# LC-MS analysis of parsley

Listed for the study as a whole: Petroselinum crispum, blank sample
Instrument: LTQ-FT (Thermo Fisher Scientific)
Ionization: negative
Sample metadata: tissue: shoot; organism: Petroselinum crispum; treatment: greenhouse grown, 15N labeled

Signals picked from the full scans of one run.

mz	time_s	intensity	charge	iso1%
584.9437	671	2.2e4	-	-
1054.6275	671	1.9e4	-	-
364.8699	671	1.7e4	-	-
616.7538	673	4.4e4	-	-
532.7927	673	3.2e4	-	-
636.7236	673	3.1e4	-	-
1056.5331	673	2.9e4	-	-
594.8676	673	2.7e4	-	-
800.7461	673	2.6e4	1	25
926.5919	673	2.5e4	-	-
702.7125	673	2.2e4	-	-
1052.6291	673	2.1e4	-	-
510.9069	673	2.0e4	-	-
886.7048	673	2.0e4	-	-
968.6678	673	2.0e4	-	-
426.9454	673	2.0e4	-	-
448.8313	673	1.9e4	-	-
1136.5911	673	1.9e4	-	-
762.7894	673	1.8e4	-	-
632.8234	673	1.7e4	-	-
678.8293	673	1.7e4	-	-
1052.5337	676	9.4e4	1	32
1138.4931	676	7.3e4	1	25
759.6680	676	6.2e4	1	54
1136.4948	676	5.7e4	1	38
843.6295	676	5.2e4	1	66
674.7083	676	4.8e4	-	-
758.6693	676	4.7e4	-	-
888.6066	676	4.6e4	-	-
675.7073	676	4.6e4	1	42
972.5692	676	4.4e4	-	-
804.6452	676	4.3e4	-	-
700.7146	676	4.1e4	-	-
868.6375	676	4.0e4	-	-
784.6757	676	3.9e4	-	-
720.6840	676	3.8e4	-	-
1222.4550	676	3.5e4	1	31
927.5913	676	3.5e4	1	81
842.6303	676	3.4e4	-	-
884.7068	676	3.2e4	-	-
952.5988	676	3.2e4	-	-
581.6268	676	3.0e4	-	-
803.6496	676	2.9e4	-	-
526.2351	676	2.6e4	-	-
1220.4571	676	2.5e4	-	-
1036.5593	676	2.5e4	-	-
793.6628	676	2.4e4	1	48
954.5967	676	2.4e4	-	-
1011.5514	676	2.4e4	1	97
870.6351	676	2.2e4	-	-
1095.5119	676	2.2e4	1	78
633.7260	676	2.2e4	-	-
786.6739	676	2.1e4	-	-
835.6427	676	2.1e4	1	58
1306.4159	676	2.0e4	-	-
618.7516	676	1.9e4	-	-
1390.3782	676	1.7e4	-	-
212.9208	678	4.6e4	-	-
887.6101	678	2.5e4	-	-
751.6809	678	2.0e4	-	-
846.6117	680	3.3e4	1	67
526.2216	680	3.1e4	-	-
613.9260	680	2.9e4	-	-
930.5708	680	2.4e4	1	89
552.5328	680	2.2e4	-	-
805.6319	680	2.0e4	-	-
480.4654	680	2.0e4	-	-
1014.5328	680	1.9e4	-	-
480.4745	680	1.7e4	-	-
890.5760	683	8.9e4	1	24
432.8152	683	7.4e4	-	-
974.5362	683	7.2e4	-	-
724.6523	683	6.9e4	-	-
1060.4977	683	6.6e4	-	-
1058.4983	683	6.3e4	-	-
976.5360	683	5.8e4	-	-
638.6934	683	5.7e4	-	-
348.8540	683	5.2e4	-	-
602.7357	683	5.2e4	-	-
1144.4592	683	4.5e4	-	-
942.5491	683	4.4e4	-	-
568.7481	683	3.9e4	-	-
518.7746	683	3.9e4	-	-
652.7087	683	3.8e4	-	-
1142.4597	683	3.7e4	-	-
554.7325	683	3.5e4	-	-
386.8096	683	3.2e4	-	-
264.8928	683	3.1e4	-	-
640.6914	683	2.9e4	-	-
762.6487	683	2.9e4	1	75
1182.4150	683	2.9e4	-	-
470.7711	683	2.8e4	-	-
1026.5103	683	2.8e4	-	-
552.7628	683	2.8e4	-	-
434.8135	683	2.2e4	-	-
765.6348	683	2.2e4	-	-
761.6501	683	2.2e4	-	-
706.6805	683	2.0e4	-	-
889.5903	683	2.0e4	-	-
556.7306	683	1.9e4	-	-
1062.4973	683	1.8e4	-	-
1146.4585	683	1.8e4	-	-
581.6045	685	4.4e4	-	-
526.2147	685	4.3e4	-	-
650.0257	685	3.9e4	-	-
1180.4158	685	3.9e4	-	-
613.9151	685	3.3e4	-	-
480.4588	685	3.0e4	-	-
690.6532	685	3.0e4	-	-
736.6921	685	2.9e4	-	-
552.5235	685	2.6e4	-	-
690.6647	685	2.3e4	-	-
1105.0220	685	2.2e4	-	-
409.2801	685	2.0e4	-	-
442.0208	685	1.9e4	-	-
719.6683	685	1.8e4	-	-
212.9212	687	5.9e4	-	-
298.8807	687	4.4e4	-	-
581.6222	687	2.4e4	-	-
971.5729	687	2.3e4	-	-
958.5428	690	7.5e4	-	-
960.5409	690	7.2e4	-	-
1044.5032	690	4.6e4	-	-
1042.5041	690	4.3e4	-	-
1046.4997	690	2.1e4	-	-
850.0259	690	2.1e4	-	-
896.7509	690	2.0e4	-	-
839.6163	690	1.9e4	-	-
881.5953	690	1.7e4	-	-
874.5823	692	9.6e4	-	-
876.5800	692	9.6e4	-	-
624.6960	692	8.9e4	-	-
454.7764	692	8.1e4	-	-
540.7352	692	7.7e4	-	-
370.8152	692	5.7e4	-	-
456.7740	692	5.2e4	-	-
782.5893	692	5.0e4	-	-
794.6159	692	4.4e4	-	-
878.5782	692	4.4e4	-	-
698.6282	692	4.1e4	-	-
950.5123	692	3.7e4	-	-
696.6306	692	3.7e4	-	-
526.2073	692	3.7e4	-	-
866.5509	692	3.6e4	-	-
710.6550	692	3.5e4	-	-
372.8126	692	3.4e4	-	-
286.8537	692	3.3e4	-	-
784.5866	692	2.1e4	-	-
700.6256	692	2.0e4	-	-
528.7088	692	1.9e4	-	-
718.7427	692	1.7e4	-	-
581.5958	694	4.3e4	-	-
392.9845	694	3.4e4	-	-
225.0618	694	3.2e4	-	-
1381.2547	694	3.1e4	-	-
309.0232	694	2.8e4	-	-
480.4509	694	2.6e4	-	-
690.6423	694	2.6e4	-	-
552.5167	694	2.3e4	-	-
476.9459	694	2.3e4	-	-
644.8682	694	2.1e4	-	-
560.9069	694	1.7e4	-	-
225.0619	696	4.1e4	-	-
613.8914	696	3.0e4	-	-
285.0961	698	4.0e4	-	-
313.1040	701	3.5e4	-	-
215.0323	701	1.8e4	-	-
215.0332	703	1.9e4	-	-
407.0079	705	2.3e4	-	-
319.0465	705	1.9e4	-	-
563.1046	707	2.5e4	-	-
475.1433	707	2.5e4	-	-
377.0857	709	7.0e4	1	15
147.0558	709	6.5e4	-	-
333.0753	709	5.9e4	1	14
331.1193	709	3.0e4	-	-
561.1484	709	2.1e4	-	-
573.1332	709	1.7e4	-	-
147.0557	711	6.8e4	-	-
341.1091	711	2.8e4	-	-
479.1821	711	2.7e4	-	-
581.6089	711	2.5e4	-	-
675.1910	711	2.3e4	-	-
650.0327	711	2.3e4	-	-
673.2349	711	2.2e4	-	-
629.2450	713	4.1e4	1	18
741.3305	713	3.1e4	-	-
287.1296	713	2.8e4	-	-
651.3752	713	2.3e4	-	-
585.2349	713	2.1e4	-	-
385.1873	713	1.8e4	-	-
147.0561	715	6.1e4	-	-
417.1510	715	5.4e4	-	-
398.2189	715	2.6e4	-	-
387.1145	715	2.1e4	-	-
539.2894	715	2.1e4	-	-
399.2030	720	3.0e4	1	17
355.0881	720	2.5e4	-	-
581.6273	720	2.2e4	-	-
387.1405	720	2.0e4	-	-
